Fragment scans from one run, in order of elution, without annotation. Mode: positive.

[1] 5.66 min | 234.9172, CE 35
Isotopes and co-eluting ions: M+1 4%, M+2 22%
strong (>30%): 101.0602 136.9406
medium (5-30%): 59.0493 101.0632

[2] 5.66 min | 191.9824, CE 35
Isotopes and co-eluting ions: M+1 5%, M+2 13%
strong (>30%): 52.7880 56.8911 77.9373 87.5319 95.6299 97.7464 101.7467 112.3200 154.3201 180.6193

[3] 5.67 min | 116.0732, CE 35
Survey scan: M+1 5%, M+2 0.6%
strong (>30%): 70.0657
medium (5-30%): 116.0711

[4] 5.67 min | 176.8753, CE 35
strong (>30%): 80.9163 118.0867 176.8757
medium (5-30%): 54.9812 57.0183 120.0883 145.8094

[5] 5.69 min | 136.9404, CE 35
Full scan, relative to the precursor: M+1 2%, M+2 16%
strong (>30%): 58.9711 78.9870 81.0702 95.0859

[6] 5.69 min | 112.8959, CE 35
strong (>30%): 112.8963
medium (5-30%): 65.0566 65.0588 70.0653

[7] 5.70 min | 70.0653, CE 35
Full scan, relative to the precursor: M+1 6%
strong (>30%): 70.0655
medium (5-30%): 67.1817

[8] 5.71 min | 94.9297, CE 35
strong (>30%): 51.0657 53.9976 94.9298

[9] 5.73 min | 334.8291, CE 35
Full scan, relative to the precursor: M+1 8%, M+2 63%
strong (>30%): 112.8962
medium (5-30%): 52.0752 94.9300 176.8760 260.8972

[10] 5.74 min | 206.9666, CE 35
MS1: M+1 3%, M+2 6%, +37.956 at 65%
strong (>30%): 74.0602 101.0088 119.0192 120.0204 142.0353 143.0360
medium (5-30%): 51.9188 68.9594 116.0533 128.0578

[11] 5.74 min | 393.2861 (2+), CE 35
strong (>30%): 376.2607
medium (5-30%): 112.8962
weak (<5%): 149.9784 209.1291 244.9231 292.2020 293.1865 302.1865 318.8556 748.1370

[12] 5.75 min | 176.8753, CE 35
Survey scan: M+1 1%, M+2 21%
strong (>30%): 118.0867 176.8759
medium (5-30%): 51.9101 74.0047 88.9984 93.9439

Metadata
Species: Vibrio cholerae
MS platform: Thermo Fusion Orbitrap
Study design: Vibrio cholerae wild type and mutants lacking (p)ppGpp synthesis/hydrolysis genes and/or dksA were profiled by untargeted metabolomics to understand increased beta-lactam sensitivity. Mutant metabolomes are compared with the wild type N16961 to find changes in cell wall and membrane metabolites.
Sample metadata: material: bacterial cells; genotype: wild type; method: hilic pos; strain: N16961 background; sample source: Bacterial origin
Project: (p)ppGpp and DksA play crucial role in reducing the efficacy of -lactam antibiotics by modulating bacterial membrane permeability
